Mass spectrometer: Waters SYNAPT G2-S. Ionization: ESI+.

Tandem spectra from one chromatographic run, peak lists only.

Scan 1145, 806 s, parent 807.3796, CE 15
120.0797 48
129.1022 81
136.0754 49
428.0325 62
597.7364 46
601.4958 49
617.7041 49
756.0438 100
780.2479 69
807.3845 66

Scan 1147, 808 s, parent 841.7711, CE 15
110.0720 87
129.1041 75
141.9605 69
240.7479 59
278.2669 84
783.2097 50
803.6995 100
829.3835 61
835.5715 63
838.7714 73

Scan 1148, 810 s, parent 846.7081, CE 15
110.0732 80
120.0795 80
136.0744 100
187.1453 71
227.0992 59
730.7397 56
786.5496 61
803.4270 67
832.6609 78
841.2991 60

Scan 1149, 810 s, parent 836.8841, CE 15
110.0720 100
129.1024 70
136.0774 49
651.9645 51
653.0369 35
726.7423 43
747.5087 34
805.6836 33
828.6425 35
830.0024 63

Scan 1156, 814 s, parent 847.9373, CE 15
110.0727 100
129.1008 57
795.3445 36
796.1207 29
800.3776 27
821.6430 22
827.7059 21
829.9710 21
834.8118 21
845.2404 55

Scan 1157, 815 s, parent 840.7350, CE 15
110.0721 100
129.1020 91
136.0756 37
249.0955 27
597.1364 30
646.3063 32
715.6008 29
763.8958 28
821.6743 39
837.7488 36

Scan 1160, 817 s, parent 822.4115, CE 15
110.0616 34
110.0712 100
120.0814 43
129.1040 70
186.0889 34
235.1185 38
738.5529 46
778.6738 38
797.6406 35
822.4110 50

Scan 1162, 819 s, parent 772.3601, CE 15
110.0726 100
120.0820 50
129.1009 91
130.0510 56
215.1279 60
226.1182 41
231.0456 40
679.5610 45
723.3258 44
763.3816 41

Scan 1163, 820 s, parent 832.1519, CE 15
110.0727 52
129.1041 44
266.9982 36
281.0493 85
341.0158 22
355.0692 100
801.4891 34
811.2819 26
815.3278 40
824.3983 29

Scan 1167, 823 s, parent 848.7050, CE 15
110.0708 100
129.1029 94
282.1007 40
749.8964 58
810.8705 31
827.2469 37
829.1931 40
839.9794 32
844.7955 33
844.9224 34

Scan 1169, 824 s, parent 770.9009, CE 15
110.0714 100
129.1018 94
130.0510 62
136.0775 37
167.0812 34
186.1278 26
622.9460 30
645.6788 52
667.3300 33
767.1787 27

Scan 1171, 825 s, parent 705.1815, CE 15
105.9547 2
110.0737 2
122.1539 2
129.1012 2
132.9260 2
156.8695 2
209.1222 2
254.8995 2
650.7061 2
705.1816 100

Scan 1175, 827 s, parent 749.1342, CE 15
110.0723 100
129.1030 63
231.1261 20
324.1424 25
573.6255 17
643.3430 18
646.0644 18
710.7842 18
717.8822 19
725.0293 17

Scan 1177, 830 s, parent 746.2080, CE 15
110.0721 3
113.9662 2
118.8639 2
120.0811 2
129.1027 2
161.0414 2
178.1292 2
702.3132 2
709.3063 2
746.2084 100

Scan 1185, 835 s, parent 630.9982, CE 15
120.0793 80
129.0643 50
129.1022 89
151.0313 54
186.0934 48
228.1692 52
545.6387 50
586.3610 71
586.8526 78
630.9947 100

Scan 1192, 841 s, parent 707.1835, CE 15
129.1023 1
705.1926 1
707.1852 100

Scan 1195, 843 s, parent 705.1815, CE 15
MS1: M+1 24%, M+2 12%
705.1824 100

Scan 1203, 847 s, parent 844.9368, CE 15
129.1025 77
136.0778 61
788.0934 72
791.1321 55
797.5248 63
800.9622 100
801.0300 57
803.5464 53
823.5546 55
832.1568 66

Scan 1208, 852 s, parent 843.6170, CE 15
110.0730 67
120.0821 43
129.1030 100
136.0769 71
240.1322 35
787.0222 47
797.4943 47
811.5066 40
825.2645 40
833.0009 41

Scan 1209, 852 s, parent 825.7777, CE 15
110.0722 100
120.0833 54
129.1034 56
621.8434 50
639.5479 51
689.2108 53
701.2392 52
745.0803 52
793.3690 60
812.9832 52

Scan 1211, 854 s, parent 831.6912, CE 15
129.1021 52
221.0842 36
266.9966 53
281.0515 100
282.0501 28
341.0195 30
355.0688 100
787.2416 28
819.4494 33
830.0740 33

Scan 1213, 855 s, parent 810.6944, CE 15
110.0726 99
120.0828 65
129.1030 100
158.0928 77
350.2523 54
762.7191 65
802.6028 60
803.4703 77
805.7021 56
806.5351 78

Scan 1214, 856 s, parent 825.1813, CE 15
110.0711 93
129.1033 100
136.0739 63
689.2012 86
689.2185 66
795.3543 57
813.1893 56
818.3471 70
818.5754 63
825.1844 89

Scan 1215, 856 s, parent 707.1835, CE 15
110.0720 2
129.1020 4
213.0859 2
534.7940 2
635.3494 2
639.3211 2
641.7495 2
670.6080 2
679.1138 2
707.1830 100

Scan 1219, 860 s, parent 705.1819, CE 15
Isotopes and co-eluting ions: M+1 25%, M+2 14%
119.0752 1
705.1816 100

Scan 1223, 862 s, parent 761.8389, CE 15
110.0718 34
120.0811 58
129.1035 100
130.0493 23
136.0767 43
212.1009 26
387.1860 44
629.8732 24
659.9578 23
708.3460 26

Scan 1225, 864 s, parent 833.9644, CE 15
131.0050 38
135.0612 58
221.0842 44
355.0677 57
768.9283 100
804.6613 56
808.6766 60
813.7282 41
814.4170 49
830.9341 42

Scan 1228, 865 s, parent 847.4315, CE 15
110.0719 42
129.1029 100
635.1053 40
653.4543 62
754.2827 39
793.9086 46
806.0587 52
812.5781 39
836.3317 62
838.9296 54

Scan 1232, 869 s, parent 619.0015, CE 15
114.0549 29
136.0614 23
322.2275 29
335.2239 24
370.7365 25
379.2165 23
563.9791 34
591.3123 30
600.2535 31
619.0021 100

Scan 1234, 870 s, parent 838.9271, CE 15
110.0689 64
120.0815 61
129.0986 56
155.0814 57
800.4188 64
806.3693 66
821.3018 63
822.2022 55
826.8715 61
828.9011 100
